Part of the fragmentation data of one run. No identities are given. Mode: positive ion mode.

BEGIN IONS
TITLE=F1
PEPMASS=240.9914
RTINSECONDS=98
92.0731 69
116.9666 48
131.0867 62
133.0836 48
137.1063 60
143.9956 61
151.1003 61
156.9816 48
159.9655 65
160.9715 73
162.9319 48
162.9721 999
163.0538 65
164.9757 120
165.9332 49
168.9153 58
170.9311 50
178.9623 50
180.9827 133
195.1715 69
198.8533 58
199.1369 75
200.0451 50
200.9667 48
201.1191 54
219.0318 67
239.1529 52
END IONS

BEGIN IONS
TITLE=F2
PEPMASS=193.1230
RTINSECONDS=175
99.9802 64
105.0642 75
120.9631 49
123.0185 49
123.0427 51
123.1311 52
133.1067 90
133.9554 51
134.9801 47
137.1298 58
137.9514 49
141.0567 54
145.1061 56
149.9602 82
151.0076 63
151.0516 63
152.0464 61
152.9853 47
154.9313 59
154.9660 52
159.0609 54
160.1118 54
164.9325 59
165.0547 63
167.9779 54
172.0391 63
172.9775 63
173.0718 80
173.1398 52
174.0760 57
175.0095 51
177.1275 52
182.0241 64
191.1099 69
191.1719 59
193.1194 999
END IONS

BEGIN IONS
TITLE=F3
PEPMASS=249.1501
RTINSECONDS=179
109.0964 90
121.0966 59
131.0798 68
137.0573 59
138.0611 63
139.0708 58
141.0234 68
142.9729 64
147.1141 59
149.0936 78
154.0578 63
163.0186 64
163.1148 71
163.9853 58
168.9903 102
174.1335 68
180.0475 79
180.1170 64
191.1034 178
191.1452 102
192.1139 60
193.1186 111
196.1068 58
205.1210 131
206.9869 62
207.0794 72
209.0767 60
209.9352 68
214.9653 60
221.0393 59
229.1189 128
229.1550 59
245.0054 76
247.0900 67
247.1295 999
END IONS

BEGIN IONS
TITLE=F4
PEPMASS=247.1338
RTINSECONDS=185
107.0849 248
122.9982 209
130.9999 226
131.0865 188
137.0921 201
140.1417 188
147.0734 192
149.9451 243
151.0854 196
154.0773 196
159.0195 218
162.9854 226
168.9124 222
169.0599 252
169.8138 201
175.0748 184
175.1116 213
176.9918 179
180.0019 188
187.0594 218
189.0446 184
190.1216 226
196.1205 252
201.1639 188
205.0835 376
205.1096 201
206.0028 192
209.0649 243
211.1131 218
216.0724 213
216.1192 252
225.0397 188
229.1667 184
231.1414 196
234.0827 192
245.1128 999
END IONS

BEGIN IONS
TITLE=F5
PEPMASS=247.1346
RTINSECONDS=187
100.9994 482
137.0991 552
138.0585 576
138.8219 470
140.1477 493
147.0397 517
159.1206 493
161.0950 623
169.0263 493
171.1547 493
173.0948 552
177.0925 517
179.0685 541
181.9967 482
187.0169 517
187.0713 599
187.1149 482
188.0826 517
191.0998 517
196.1177 529
198.0400 623
201.1252 493
203.0313 517
205.0818 635
205.1314 552
206.9494 599
211.0813 705
211.1334 505
213.0986 658
222.0907 552
223.0260 517
227.0596 482
228.1044 623
229.1547 552
234.0798 599
245.1011 999
END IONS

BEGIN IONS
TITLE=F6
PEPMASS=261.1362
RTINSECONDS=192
95.0956 48
121.0984 67
123.0776 45
130.0879 48
135.1154 83
137.0632 56
139.0756 53
143.0844 45
145.1032 53
163.0738 55
163.1105 218
165.0188 49
174.0544 46
175.0009 43
179.0897 51
181.1201 999
182.1247 208
199.1112 55
203.1027 460
203.1418 56
204.1066 59
207.0616 44
207.1312 58
217.1649 46
218.1068 63
220.0752 51
227.1104 51
231.1171 57
233.1062 55
237.0800 72
239.0770 47
239.0989 60
241.0984 50
248.1079 53
255.0878 90
259.1139 72
END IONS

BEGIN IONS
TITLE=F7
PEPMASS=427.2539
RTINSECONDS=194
109.0692 88
123.1240 64
133.1063 68
135.0745 59
164.1074 70
167.1400 61
180.1300 59
194.9599 78
199.9519 75
203.1020 153
211.1160 63
218.1192 63
219.1404 67
220.9295 67
221.1100 64
229.0583 71
229.1215 59
232.1076 68
245.1130 105
246.1132 102
246.1559 63
247.1275 999
248.1343 216
265.1410 60
271.1081 72
297.1582 64
300.9304 64
334.0922 70
341.1612 59
343.2008 68
347.0980 61
350.1526 78
361.2026 71
388.1697 85
399.2109 64
415.2068 78
END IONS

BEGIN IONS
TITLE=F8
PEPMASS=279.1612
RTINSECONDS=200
97.9702 59
98.9834 69
100.0715 73
100.9995 62
110.9774 53
120.8687 53
131.0820 66
146.0664 59
155.0102 56
165.0881 52
169.0419 88
172.0909 60
175.1250 69
179.1086 73
186.1145 60
193.0473 59
197.1365 53
203.1021 999
204.0821 56
204.1062 119
210.9919 60
213.1511 52
217.0655 80
227.1198 80
231.0811 63
235.1744 50
238.0673 52
238.1289 57
240.0697 128
241.0679 55
246.1250 50
248.9368 57
258.0788 157
261.1573 53
277.1350 99
277.2130 52
END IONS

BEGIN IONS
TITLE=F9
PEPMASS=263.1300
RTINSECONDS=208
130.0861 84
136.0504 121
138.0565 107
139.0757 72
150.0649 84
164.0798 74
169.8920 77
170.0867 119
170.9417 62
178.9571 84
179.1462 100
183.0700 69
184.1299 74
187.0718 71
190.0672 74
191.1003 84
195.0771 81
201.1305 76
204.0768 67
204.1096 67
218.0875 71
219.0984 72
220.0983 96
221.1076 72
222.0210 79
227.1501 83
229.0726 91
229.1040 71
242.1015 62
243.0935 74
247.0925 79
247.1662 64
253.0932 91
260.2354 145
261.1301 999
261.2368 83
END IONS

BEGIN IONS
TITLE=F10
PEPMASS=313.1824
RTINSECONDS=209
107.9623 341
123.1133 325
135.0465 390
158.9633 398
159.1235 333
164.9937 503
167.8565 325
171.0275 325
171.9815 374
173.1344 341
183.0754 406
187.0363 374
191.0314 341
204.9932 325
205.9889 430
207.0243 447
207.1875 365
226.0774 325
226.2331 390
233.1129 325
236.0637 341
237.1168 341
247.0848 325
250.1854 349
254.1010 390
256.2693 317
261.1415 455
269.0905 422
270.9187 495
271.1284 357
271.1644 357
281.1357 609
283.0913 317
294.7485 414
297.1932 439
311.1595 999
END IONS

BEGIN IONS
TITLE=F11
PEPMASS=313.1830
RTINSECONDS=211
100.9934 234
109.0588 281
121.0613 250
136.1569 317
140.9925 224
147.9461 260
153.0538 240
157.1036 219
158.9575 240
159.1131 224
181.0850 286
181.1038 224
185.1247 245
187.0387 219
191.1439 333
203.1392 219
210.2148 281
222.9191 224
223.0558 317
230.8918 453
230.9570 266
232.0593 281
233.1524 411
234.0829 250
237.0949 328
238.0705 297
239.0511 234
243.2296 260
278.0370 312
291.0387 266
294.9496 328
297.1824 297
310.1494 271
311.1262 240
311.1592 999
311.2610 245
END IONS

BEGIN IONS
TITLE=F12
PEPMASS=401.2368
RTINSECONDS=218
122.0315 541
139.1133 819
149.0938 680
155.1221 763
177.0507 555
187.1101 722
191.1417 610
193.1253 666
221.1196 736
229.1886 652
235.1658 569
265.0739 597
269.0387 749
277.9151 569
278.1075 555
285.2289 583
287.1514 708
290.9343 958
296.1721 999
299.2006 583
302.0304 555
319.2167 625
321.2004 569
323.1296 555
339.0006 736
341.2032 625
341.9422 652
342.2147 625
347.1512 749
349.2011 639
353.7084 819
359.1730 708
363.1736 763
379.9220 597
399.1725 625
399.3000 819
END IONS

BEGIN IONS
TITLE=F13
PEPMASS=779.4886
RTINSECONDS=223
117.8855 83
138.0963 68
159.0081 77
203.0971 63
210.1547 53
229.1222 54
278.1173 72
318.9250 56
341.2014 101
342.2144 59
393.2339 71
396.1559 66
401.2281 999
402.2312 198
403.2427 65
439.2048 57
488.7630 53
494.8982 66
508.8087 62
542.1044 86
547.9357 60
561.5201 62
562.8651 75
579.9202 65
589.8162 71
628.7942 63
680.7145 57
724.4855 66
END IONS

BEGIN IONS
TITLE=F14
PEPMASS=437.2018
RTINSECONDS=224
163.0743 382
190.0946 365
221.1164 356
225.0343 330
231.1359 365
232.0658 313
234.1595 348
235.0435 313
240.1360 391
243.0780 504
257.1176 348
259.1353 365
259.9401 400
263.0200 313
267.1320 391
288.9283 330
298.8872 382
326.9038 391
338.1177 365
351.0479 382
356.1527 365
357.2038 573
357.9918 330
359.8809 408
361.1649 999
363.1884 322
371.2049 356
372.1258 339
379.0376 356
379.1888 348
385.2354 452
389.1791 408
394.6914 513
418.4301 313
434.2924 391
435.2893 313
END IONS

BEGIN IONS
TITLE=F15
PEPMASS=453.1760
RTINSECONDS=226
109.0611 708
133.0997 654
156.1349 908
158.9728 672
169.0706 999
171.1134 672
173.8264 654
178.0954 890
181.0183 691
184.0811 836
231.1025 691
234.1502 745
245.1551 945
249.1381 799
259.0903 817
311.9224 781
318.2923 799
326.0872 999
342.2324 708
343.1683 763
354.9853 727
364.0497 817
370.8864 727
371.0935 763
375.2380 781
376.1678 781
379.1769 945
395.0076 854
395.9218 691
399.8163 763
406.9153 817
413.2681 799
429.1107 799
437.2689 817
451.2097 691
451.2658 799
END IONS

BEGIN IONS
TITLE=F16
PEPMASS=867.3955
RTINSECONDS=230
181.0317 99
182.1259 75
286.1500 77
288.1230 55
418.1570 79
437.1933 261
438.1858 135
449.1537 60
453.1661 999
454.1727 506
455.1682 250
455.2448 148
456.1531 71
456.2169 60
457.2122 55
479.2216 64
492.8895 58
507.2605 60
523.6125 55
537.2814 58
542.9336 58
595.7515 55
663.6087 58
687.8098 60
734.7797 82
779.3676 57
831.6849 63
END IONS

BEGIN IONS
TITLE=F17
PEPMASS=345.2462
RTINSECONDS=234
91.9204 210
105.0681 180
135.0030 310
158.9678 195
162.9700 235
171.1134 195
185.1276 180
189.0778 240
191.1056 225
195.0159 245
195.9035 210
211.0614 210
219.1644 210
227.1709 185
230.0930 270
236.7858 220
246.9064 195
249.1601 240
261.0803 185
265.0152 210
265.1485 205
266.9660 205
273.9572 200
279.1270 250
284.1748 210
285.0838 295
288.1162 195
303.1342 205
304.8554 200
308.9313 245
325.2073 210
327.2131 195
330.7979 240
343.0134 210
343.1821 409
343.2223 999
END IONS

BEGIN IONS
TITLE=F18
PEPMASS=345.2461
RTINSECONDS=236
93.0284 529
121.0613 457
121.1007 469
133.0650 578
136.0130 602
149.0934 469
152.9135 469
161.0991 445
165.0522 626
177.0555 494
178.0925 542
183.0643 494
191.1026 878
205.0755 566
213.1307 614
221.1101 505
227.0356 626
241.1172 578
261.1089 638
270.1816 494
271.2032 457
273.1964 481
280.1727 518
284.1433 457
285.1372 433
285.1641 578
292.1194 457
301.0894 542
302.9086 481
307.1493 566
317.1460 433
322.2918 481
326.1515 433
330.1787 494
343.1540 999
343.2241 734
END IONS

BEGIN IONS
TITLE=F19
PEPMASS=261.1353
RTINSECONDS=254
105.0741 375
122.0663 416
127.0371 593
135.0745 458
138.0352 614
145.1009 396
149.1298 396
153.1252 437
155.0671 375
162.9693 427
172.1221 385
175.0669 448
177.1217 448
178.1270 427
178.9541 614
179.9699 583
180.1274 427
183.1262 593
187.1503 531
188.9215 479
189.1295 593
200.9890 479
203.1023 697
205.0783 375
217.1615 999
219.1758 416
223.0914 489
228.0684 531
232.0986 385
252.8426 531
258.1361 468
258.9618 635
259.0790 458
259.1278 437
259.1617 625
259.2813 697
END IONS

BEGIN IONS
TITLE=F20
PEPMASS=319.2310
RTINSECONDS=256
98.0549 450
100.0854 300
119.0833 316
133.0926 350
162.0159 358
162.9702 425
166.1254 358
167.9156 425
175.0485 341
189.0037 300
197.0135 375
199.1311 325
205.0471 333
212.8954 358
215.1490 458
218.1606 375
219.1023 391
219.9958 308
233.1673 366
243.1303 475
252.0521 425
254.1609 425
256.8938 316
258.1554 466
261.1854 316
271.1935 350
278.1101 375
281.2221 350
283.2182 358
289.2251 425
290.1837 391
299.1966 625
301.2261 458
315.2173 383
317.1573 566
317.2129 999
END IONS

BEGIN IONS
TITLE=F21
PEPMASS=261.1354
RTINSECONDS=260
49.9964 314
97.9762 347
101.9499 570
109.0299 454
145.1060 339
147.1148 330
148.0408 454
149.1301 297
153.1230 429
160.9261 330
162.1048 405
163.1556 380
164.9656 314
180.9809 347
193.0835 405
194.9325 297
195.0826 314
195.1021 322
219.0849 438
219.1733 479
219.8987 339
220.9329 405
222.0881 347
230.1112 496
233.1463 388
236.9600 347
242.0271 454
246.1939 347
247.1683 999
258.2730 694
259.0789 743
259.2786 339
END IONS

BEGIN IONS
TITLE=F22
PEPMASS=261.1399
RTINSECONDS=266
91.0524 949
111.0488 666
121.0987 733
127.0082 799
133.9852 816
135.0771 699
143.9981 783
148.0844 716
159.0782 616
159.1121 699
162.1327 599
172.1172 666
177.9892 866
180.1304 749
189.0888 666
191.9209 683
194.9103 666
197.9675 583
199.1539 749
201.1615 766
201.9527 583
208.0995 916
218.1021 816
219.9312 749
222.0959 599
223.1037 733
232.1506 666
235.1380 999
238.8792 916
245.1520 766
245.1894 766
257.0122 583
258.2900 666
259.0821 783
259.1161 916
259.1576 649
END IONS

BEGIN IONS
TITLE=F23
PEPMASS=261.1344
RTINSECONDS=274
88.9490 564
95.0861 806
95.9186 597
97.0290 903
116.0536 580
133.0813 774
137.0946 757
162.9751 774
163.9828 613
171.1290 951
176.0112 580
178.9463 951
179.9621 967
201.0909 693
202.9324 564
203.0969 757
219.9606 999
220.9299 597
222.9847 597
236.9420 628
247.1597 822
258.2867 613
259.0756 903
259.1223 597
259.1519 435
259.1915 628
259.2805 532
END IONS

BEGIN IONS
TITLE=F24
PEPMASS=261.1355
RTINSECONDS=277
72.0493 411
88.8795 318
128.0780 426
130.0905 379
140.9808 333
145.0124 287
152.0461 364
161.0826 333
162.9674 387
176.9656 341
179.0475 294
180.9433 395
180.9701 379
180.9995 302
189.1626 310
201.0711 294
204.9703 348
205.1270 287
206.0688 434
209.1199 271
212.0659 418
212.0862 302
221.0773 333
227.0389 372
228.0897 379
229.9692 395
233.1067 364
238.9406 294
244.2086 287
245.0952 364
259.0511 333
259.1177 341
259.1511 318
259.2772 999
END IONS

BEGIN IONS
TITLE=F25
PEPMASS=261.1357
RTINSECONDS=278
50.9905 259
97.9899 264
127.8550 217
133.9804 305
134.9543 259
134.9751 206
135.1139 259
140.0488 206
143.9931 229
145.0578 247
157.9955 229
161.0951 229
162.9669 217
166.9576 276
173.1290 264
176.0084 241
181.1226 217
182.9432 259
185.1275 212
186.9408 217
189.0667 253
199.1452 223
202.0345 206
203.1014 159
204.0537 300
204.1048 288
207.0899 223
207.8869 282
219.1057 235
220.9326 223
243.1645 247
245.1579 229
258.2769 482
259.0740 305
259.1127 593
259.2783 999
END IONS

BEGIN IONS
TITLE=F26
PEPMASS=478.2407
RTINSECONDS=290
107.0851 639
158.9677 999
173.1316 688
222.9429 769
234.9211 868
251.1304 753
253.1150 704
265.1446 933
285.8873 639
346.2053 573
362.8921 655
363.0930 769
390.9277 835
394.8530 720
399.1715 999
400.9669 851
410.1614 786
414.1980 622
430.0624 704
439.9968 901
445.3484 769
459.2652 573
464.2393 622
475.2882 786
END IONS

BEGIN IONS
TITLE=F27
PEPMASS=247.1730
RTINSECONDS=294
96.0844 391
101.0035 494
109.0985 381
121.0975 494
123.0845 536
131.0958 525
133.0813 474
135.0423 463
135.1140 412
146.1098 525
149.0498 402
151.0808 484
158.9603 536
159.0155 711
161.1270 999
163.0869 546
163.1301 453
165.1343 536
171.1267 536
173.0951 422
176.9948 381
177.0936 453
178.0502 391
188.0829 629
189.0203 494
191.1169 381
195.0714 525
201.0852 505
205.1584 412
216.0874 608
217.1302 505
219.8898 587
228.1078 484
230.1534 412
245.0659 453
245.0956 927
END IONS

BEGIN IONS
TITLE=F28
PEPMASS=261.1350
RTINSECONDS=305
132.9432 666
136.9754 505
155.1115 555
162.9644 530
177.9992 493
180.9615 654
194.9847 456
197.9669 481
209.1798 555
217.1178 444
219.1402 617
233.1547 505
233.1911 641
241.9520 703
243.9156 432
250.1121 814
258.2764 925
259.0810 752
259.1114 567
259.1407 530
259.1734 395
259.2838 999
END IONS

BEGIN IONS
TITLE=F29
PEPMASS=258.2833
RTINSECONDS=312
96.0025 377
109.0985 251
113.8388 300
113.9896 307
115.0481 286
117.0248 307
128.8564 328
129.9931 356
133.0860 307
143.0872 356
156.1449 251
158.9679 245
173.0926 335
173.9761 286
176.0034 286
182.9569 286
183.1319 245
184.0191 356
187.0527 245
189.1244 300
189.1618 370
195.1105 335
207.1790 349
211.9270 363
217.9493 279
225.1866 314
234.0955 391
234.9337 258
239.0915 286
242.0953 286
256.2654 999
256.3076 251
END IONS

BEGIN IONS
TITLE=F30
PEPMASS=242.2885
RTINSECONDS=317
113.0946 316
116.9701 507
135.0053 279
139.8888 309
151.9357 426
160.9892 331
162.0009 287
162.9762 647
163.9752 309
164.8403 382
182.1071 301
183.0699 323
183.1238 338
184.0190 353
195.0409 382
197.1730 257
199.1313 301
200.0958 390
201.1022 455
201.1586 272
203.1051 999
208.1425 331
209.7536 301
212.0920 390
225.0222 272
229.1039 397
231.9747 345
239.9292 294
END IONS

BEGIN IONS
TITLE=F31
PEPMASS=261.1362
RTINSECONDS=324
119.0850 401
121.0986 299
128.0622 427
133.1010 384
151.1100 299
159.0781 427
159.9705 384
160.9285 324
161.1306 316
165.1316 410
166.1716 444
170.0890 299
173.1290 504
176.0058 418
182.1043 333
183.1075 359
185.1275 384
187.1069 333
193.9971 342
198.9599 299
201.1613 333
211.1018 563
212.1006 367
214.9478 307
215.0616 316
217.9990 316
225.1604 487
227.9304 316
229.0556 461
236.8439 299
243.1706 538
258.2771 649
258.9876 384
259.0753 760
259.1344 427
259.2829 999
END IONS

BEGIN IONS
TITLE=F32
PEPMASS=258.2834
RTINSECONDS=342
102.0503 494
107.9663 576
109.1003 635
129.9883 505
157.8730 411
158.1206 447
159.1409 423
163.1503 423
165.1674 552
170.9310 564
171.1367 423
188.9819 752
189.1640 999
191.8408 411
195.1408 647
201.1669 494
207.1759 517
214.9098 834
218.9698 494
221.0392 729
236.9756 552
239.1497 494
240.2683 494
256.2598 647
256.2924 388
END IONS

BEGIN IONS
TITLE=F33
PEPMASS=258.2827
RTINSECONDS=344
87.9028 328
96.9956 336
120.1020 382
123.9693 297
133.9805 297
135.9621 297
142.9729 375
145.0627 320
161.1281 312
162.9471 500
162.9725 289
163.1148 429
165.1572 320
171.1367 312
184.1297 343
185.9382 281
189.1610 632
197.9171 304
199.1425 328
200.9215 336
204.9561 359
211.1192 453
218.9349 445
219.1031 328
220.0757 320
235.1257 375
239.1467 406
240.0648 289
240.1080 390
256.2624 773
256.2944 999
END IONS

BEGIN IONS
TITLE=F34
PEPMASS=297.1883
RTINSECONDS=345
102.0122 500
121.1031 578
137.1273 460
143.0895 841
147.0858 592
151.0930 578
156.1125 592
158.9577 460
161.0675 539
162.1022 631
162.9700 578
169.1145 486
173.0872 552
185.0870 683
188.0911 565
211.1279 526
214.9205 368
218.9111 592
220.1644 657
220.9388 513
221.1163 473
226.9478 604
234.0466 473
240.1543 631
257.2460 999
258.2836 500
268.2357 526
275.0817 513
275.1147 854
277.2155 578
278.2199 618
279.1104 513
281.2391 592
282.2647 526
295.1767 618
295.2295 604
END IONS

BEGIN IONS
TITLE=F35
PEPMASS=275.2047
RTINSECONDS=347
95.0239 89
111.0795 179
111.0989 94
112.0850 85
114.0999 93
122.0685 108
129.0647 140
135.0779 270
136.1151 96
143.0838 87
145.1033 104
163.1108 93
165.1274 176
166.9137 87
171.1155 106
173.1307 117
177.1296 96
181.1204 230
191.1417 999
192.1457 238
193.1523 89
199.1487 98
209.0448 87
209.0793 87
213.1664 125
214.9168 155
215.1841 94
216.1778 102
217.1593 138
219.1287 87
231.1445 89
231.1747 265
239.1728 161
257.1893 703
269.8218 106
273.1427 159
END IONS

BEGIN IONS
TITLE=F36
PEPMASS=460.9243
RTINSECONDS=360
122.9738 131
132.9751 253
133.0831 95
134.9703 107
149.0295 146
150.0334 88
165.0911 97
172.9645 108
183.9985 548
185.0003 107
185.9953 148
203.7586 120
216.1551 103
221.9728 137
255.9498 846
256.9582 150
257.9484 597
258.9496 90
259.9467 180
263.1591 90
272.9754 591
279.1773 107
283.1334 152
304.8768 120
362.8778 92
367.8003 110
389.2188 114
392.8919 168
422.9384 211
423.9368 279
424.9370 468
426.9287 142
450.1758 95
458.9176 999
459.2554 153
459.3281 266
END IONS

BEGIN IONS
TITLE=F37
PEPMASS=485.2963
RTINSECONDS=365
124.9931 489
133.0840 402
159.9682 480
177.1247 441
199.1230 382
205.1158 421
220.9330 411
225.1269 402
249.1697 382
262.9200 421
265.1774 372
273.0161 362
275.1479 441
282.1813 519
287.1443 460
293.1380 352
311.1182 402
355.1243 441
361.1090 411
361.2187 480
406.1682 362
419.0084 421
427.0274 529
441.1463 421
442.3301 392
446.8666 352
453.7719 450
460.7302 441
471.0531 441
474.2897 402
475.2221 558
482.2818 666
482.8080 999
482.8932 402
483.1732 352
483.3397 793
END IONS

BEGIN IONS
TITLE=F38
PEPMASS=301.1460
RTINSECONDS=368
95.0881 431
133.0996 400
145.1011 312
147.1171 304
149.9429 344
158.9226 384
162.9192 344
177.1537 296
179.1807 312
180.1330 296
189.1243 280
197.1311 368
214.9041 296
215.1784 352
216.9103 288
219.1054 280
224.1082 352
224.1542 344
225.2222 488
234.0984 416
241.1917 304
245.1279 352
258.2720 328
281.2324 328
282.2479 352
283.2047 328
292.9503 360
298.9868 296
299.1038 376
299.1948 999
299.3413 280
END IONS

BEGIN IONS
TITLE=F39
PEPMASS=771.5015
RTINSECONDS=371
129.9884 608
172.9773 702
226.9443 864
231.0330 540
265.9674 648
276.1325 770
283.1851 540
283.9559 567
288.9187 661
305.9094 635
330.2552 553
330.7509 797
348.3012 581
372.9593 553
381.2105 567
402.8147 594
435.2634 594
439.8345 648
457.2720 689
476.1248 621
587.8502 675
588.8205 581
625.1160 621
676.4834 553
682.9020 553
689.8525 553
693.8364 553
696.3865 689
697.8106 553
701.8015 553
714.2838 702
715.2842 689
730.2607 689
732.5806 553
748.4165 553
767.5353 999
END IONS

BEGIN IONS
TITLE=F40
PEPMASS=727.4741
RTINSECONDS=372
136.0455 842
172.0961 789
173.0740 947
226.9458 736
247.1283 789
252.0206 701
254.9834 719
301.1413 666
342.1548 842
353.2435 701
388.8684 666
418.8733 684
430.9015 824
439.1581 666
443.2634 666
461.2466 701
477.0801 929
477.7890 771
528.8718 789
563.0717 736
590.8886 701
614.3341 789
616.3287 789
624.8366 789
627.0724 719
640.8278 719
641.2814 666
647.7975 754
651.8481 876
656.3835 684
668.8379 999
680.1110 701
686.8387 684
723.5173 842
724.4777 789
725.5720 701
END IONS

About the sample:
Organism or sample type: Cyanobacteria
Instrument: maXis
Preparation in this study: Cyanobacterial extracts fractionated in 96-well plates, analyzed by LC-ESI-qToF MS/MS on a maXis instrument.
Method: LC-ESI-qToF MS/MS, maXis
Project: Cyanobacteria
